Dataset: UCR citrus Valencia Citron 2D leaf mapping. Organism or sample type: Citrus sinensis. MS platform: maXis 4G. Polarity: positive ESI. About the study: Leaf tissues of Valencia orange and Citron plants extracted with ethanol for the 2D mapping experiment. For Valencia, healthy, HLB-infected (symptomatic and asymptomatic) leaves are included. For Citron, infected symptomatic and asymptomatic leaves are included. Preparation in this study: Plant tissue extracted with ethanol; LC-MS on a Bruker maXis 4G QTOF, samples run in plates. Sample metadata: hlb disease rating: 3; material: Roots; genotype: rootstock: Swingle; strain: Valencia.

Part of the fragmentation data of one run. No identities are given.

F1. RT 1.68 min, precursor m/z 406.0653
141.091 30
145.027 204
149.059 71
167.067 43
177.054 999
178.057 144
199.033 87
233.025 110
279.137 31
287.044 30

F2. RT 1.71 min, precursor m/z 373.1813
145.025 33
177.052 103
187.061 33
189.092 34
195.065 93
243.274 29
260.725 33
325.059 65
371.163 397
373.180 999

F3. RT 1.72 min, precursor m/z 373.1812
85.027 32
177.053 52
193.125 21
195.065 63
248.129 48
327.157 42
328.030 24
371.128 28
371.163 137
373.182 999

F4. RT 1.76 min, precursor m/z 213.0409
121.064 526
125.985 215
135.084 149
143.996 372
159.034 149
179.031 153
193.059 158
194.096 166
206.174 140
213.042 999

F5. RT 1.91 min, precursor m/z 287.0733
122.022 134
161.130 134
186.155 126
188.058 162
193.161 134
235.097 203
243.096 122
265.068 248
283.093 134
287.075 999

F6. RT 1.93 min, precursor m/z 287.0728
133.050 195
159.017 146
229.084 199
230.077 203
237.033 208
252.061 155
256.062 349
267.180 190
283.025 177
287.075 999

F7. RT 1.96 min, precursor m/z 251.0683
111.042 56
120.080 232
146.058 103
188.068 196
206.081 999
207.070 60
219.013 68
234.078 67
234.951 165
251.066 207

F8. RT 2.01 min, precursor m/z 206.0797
98.974 173
153.093 178
173.045 178
175.037 206
177.007 533
187.046 202
190.015 186
195.015 206
196.048 999
206.084 541

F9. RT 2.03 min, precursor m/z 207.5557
84.956 79
98.973 84
120.079 115
147.042 103
158.976 103
173.013 110
177.009 144
184.969 144
195.018 105
196.049 999

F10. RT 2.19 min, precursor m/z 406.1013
129.054 125
153.020 87
201.010 123
229.082 94
261.046 102
303.087 107
333.063 90
377.054 138
395.058 104
406.103 999

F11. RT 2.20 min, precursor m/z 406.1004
85.029 240
185.093 173
203.102 222
232.023 204
250.074 173
303.088 266
325.072 293
377.050 222
395.064 169
406.099 999

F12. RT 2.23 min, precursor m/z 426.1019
85.026 85
178.048 999
179.051 101
263.052 61
298.061 65
405.103 77
406.106 147
423.083 62
424.091 225
426.105 100

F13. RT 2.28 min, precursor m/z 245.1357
98.978 631
115.072 442
131.048 494
132.019 357
160.033 400
181.062 421
189.051 999
211.077 400
223.070 368
229.085 757

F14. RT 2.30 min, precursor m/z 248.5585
127.037 130
143.015 108
151.037 999
152.045 150
203.019 150
227.097 94
237.051 594
238.059 111
246.056 549
246.933 92

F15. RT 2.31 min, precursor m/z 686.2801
145.027 140
152.105 266
175.040 89
177.052 774
207.063 285
208.065 93
355.123 88
361.096 177
489.199 98
686.284 999

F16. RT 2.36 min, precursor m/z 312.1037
147.041 164
149.061 220
167.071 220
177.005 200
177.055 375
215.065 187
240.073 217
261.087 270
282.094 184
312.105 999

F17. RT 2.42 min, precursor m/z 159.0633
99.044 29
106.992 127
117.056 96
125.002 51
131.001 25
134.992 68
147.029 42
149.048 30
156.026 30
159.063 999

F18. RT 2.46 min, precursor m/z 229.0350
127.041 432
159.044 286
175.036 999
185.060 195
186.068 185
187.039 730
213.054 438
214.059 318
220.029 276
229.038 221

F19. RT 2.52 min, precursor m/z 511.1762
188.070 270
207.065 193
242.116 440
260.131 104
281.075 116
425.141 605
426.142 200
508.180 550
509.193 219
511.179 999

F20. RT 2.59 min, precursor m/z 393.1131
86.096 85
127.039 118
177.052 110
207.062 128
219.107 141
225.034 85
327.164 83
349.097 88
384.092 90
393.111 999

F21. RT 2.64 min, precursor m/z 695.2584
263.094 276
281.104 719
299.113 999
317.125 493
367.100 193
385.113 189
403.126 273
471.111 244
693.242 280
695.252 360

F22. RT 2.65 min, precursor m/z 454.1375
127.034 133
243.052 142
263.089 150
281.111 360
299.115 999
300.122 183
317.125 935
341.127 171
385.110 346
403.125 470

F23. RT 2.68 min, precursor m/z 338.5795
176.980 237
177.055 446
219.018 474
234.990 252
237.030 546
271.058 999
309.094 259
317.137 280
319.035 395
327.070 367

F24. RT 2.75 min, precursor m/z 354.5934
85.026 238
153.017 501
177.051 492
179.030 229
301.075 243
303.085 674
304.088 150
325.078 529
334.071 215
343.084 999

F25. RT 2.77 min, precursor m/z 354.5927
112.989 166
131.047 142
177.053 297
185.016 229
237.027 231
303.085 999
304.089 145
325.075 797
334.080 431
343.086 952

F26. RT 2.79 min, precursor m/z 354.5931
85.030 232
142.998 229
153.019 216
177.053 216
201.051 258
261.059 261
303.083 270
325.074 531
334.078 531
343.086 999

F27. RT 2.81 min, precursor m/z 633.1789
301.068 98
303.087 83
304.094 44
331.097 107
476.116 63
630.173 80
630.671 70
631.117 45
631.168 317
633.180 999

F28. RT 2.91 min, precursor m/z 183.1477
97.967 86
115.978 84
131.971 116
136.044 93
141.959 86
156.137 942
157.138 150
159.967 472
177.980 103
183.146 999

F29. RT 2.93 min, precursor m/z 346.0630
157.017 112
177.054 121
182.996 148
205.119 175
303.045 114
317.060 141
324.064 233
332.050 209
333.067 138
346.062 999

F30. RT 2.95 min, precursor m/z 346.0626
175.028 238
223.134 238
252.115 233
261.049 296
275.083 285
325.059 333
327.991 243
332.053 999
333.076 270
346.064 909

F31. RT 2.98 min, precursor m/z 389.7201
149.059 71
207.065 107
254.162 86
340.204 137
340.702 84
341.206 102
367.102 73
375.725 132
376.220 103
389.720 999

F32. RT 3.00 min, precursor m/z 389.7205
86.096 381
130.063 188
138.069 263
190.094 180
193.020 184
207.067 184
237.137 237
297.017 184
375.724 202
389.718 999

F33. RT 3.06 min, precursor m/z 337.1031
83.053 69
176.040 69
178.050 81
200.943 75
239.048 67
247.141 69
266.058 101
330.931 65
335.120 63
337.101 999

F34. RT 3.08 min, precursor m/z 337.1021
137.059 92
205.085 70
207.060 122
243.090 83
247.125 74
294.921 89
301.083 68
307.096 70
315.125 65
337.102 999

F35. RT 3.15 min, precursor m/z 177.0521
88.028 77
102.100 89
117.033 112
133.010 80
140.041 86
145.028 438
149.059 157
158.001 186
170.959 94
177.053 999

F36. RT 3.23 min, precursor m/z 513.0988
105.030 113
131.047 89
145.027 256
149.061 75
177.053 311
199.036 184
223.052 68
337.051 471
414.028 73
513.104 999

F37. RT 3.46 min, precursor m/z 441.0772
197.004 63
218.075 67
219.011 69
229.085 126
390.080 82
439.007 91
439.033 71
439.114 76
439.232 73
441.082 999

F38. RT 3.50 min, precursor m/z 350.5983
142.992 226
221.030 265
263.050 220
272.066 298
281.067 562
287.063 194
293.079 210
315.078 857
325.106 999
337.106 226

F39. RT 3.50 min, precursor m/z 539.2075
207.065 119
293.054 114
337.092 114
435.166 117
453.174 473
454.186 226
507.496 144
507.522 156
537.255 156
539.208 999

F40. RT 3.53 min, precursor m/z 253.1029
123.039 737
126.024 145
137.057 818
149.090 137
216.931 165
221.059 149
225.949 133
232.055 149
234.950 359
253.103 999

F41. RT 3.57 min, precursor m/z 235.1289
140.045 64
169.931 58
177.002 86
177.040 110
192.093 86
204.952 83
212.929 80
212.960 95
231.932 89
235.129 999

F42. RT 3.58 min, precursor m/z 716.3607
169.132 78
197.128 73
254.113 64
282.144 41
369.175 60
518.262 41
696.370 32
698.353 77
714.381 568
716.361 999

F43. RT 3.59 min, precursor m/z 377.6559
340.655 32
348.153 27
354.653 205
355.158 100
356.669 26
362.651 50
368.653 112
369.659 23
370.662 33
377.655 999

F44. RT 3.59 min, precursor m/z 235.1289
121.024 96
147.968 75
173.054 100
189.159 92
202.986 133
223.055 117
229.971 92
235.129 999

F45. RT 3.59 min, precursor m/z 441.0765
162.132 107
177.066 115
178.060 115
309.058 161
328.829 115
342.153 132
389.076 111
409.132 118
430.119 107
441.075 999

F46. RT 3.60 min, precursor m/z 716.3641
169.132 316
197.129 176
254.112 165
282.142 135
454.265 116
500.251 139
518.251 116
698.350 124
714.381 858
716.364 999

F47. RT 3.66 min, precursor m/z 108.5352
86.006 789
87.004 999
94.989 631
96.007 789
98.014 946

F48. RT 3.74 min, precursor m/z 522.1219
91.055 51
231.048 71
234.070 55
274.017 52
274.069 999
275.077 211
387.453 53
499.017 50
507.495 71
522.127 561

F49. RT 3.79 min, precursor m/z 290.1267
105.033 248
170.057 141
175.044 217
229.087 150
233.107 411
258.042 310
271.057 164
273.061 469
288.087 597
290.131 999

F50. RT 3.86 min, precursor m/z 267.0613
149.009 61
156.989 75
215.985 125
218.999 78
227.011 64
233.063 75
235.142 96
243.012 75
250.048 61
267.064 999

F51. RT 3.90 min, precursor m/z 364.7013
86.096 999
136.074 102
138.125 155
165.089 115
308.122 133
321.148 80
345.097 98
354.171 246
354.669 78
363.171 160

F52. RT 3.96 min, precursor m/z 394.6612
218.069 133
231.109 101
258.119 175
270.135 300
279.142 999
280.066 101
288.143 189
305.070 117
311.107 109
337.106 112

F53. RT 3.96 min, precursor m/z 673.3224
145.104 222
209.132 186
245.157 186
325.214 755
376.143 164
429.280 161
447.294 224
465.298 450
533.240 999
534.240 397

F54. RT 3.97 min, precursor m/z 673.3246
145.102 259
197.129 264
207.070 236
253.159 254
325.209 740
326.221 292
447.291 349
533.238 999
534.239 302
673.323 490

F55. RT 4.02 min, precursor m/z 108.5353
87.002 150
95.009 122
98.510 999
106.519 53

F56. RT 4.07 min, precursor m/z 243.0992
119.014 282
120.075 232
177.048 383
189.053 999
190.956 262
201.048 252
212.075 262
213.055 232
220.961 242
224.173 252

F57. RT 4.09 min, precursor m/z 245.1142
172.046 87
178.987 84
189.055 252
190.058 175
195.080 84
202.054 87
215.069 175
216.850 133
229.083 165
245.115 999

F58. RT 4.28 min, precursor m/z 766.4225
256.145 237
284.141 290
355.172 408
356.167 199
412.250 118
468.265 126
469.261 83
610.307 85
668.367 111
766.430 999

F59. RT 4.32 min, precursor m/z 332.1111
149.058 147
186.059 90
259.047 175
260.056 194
274.067 220
302.069 125
316.053 121
317.087 547
318.095 182
332.114 999

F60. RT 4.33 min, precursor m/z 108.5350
81.069 634
87.003 512
90.950 560
95.082 268
96.006 999
98.010 779
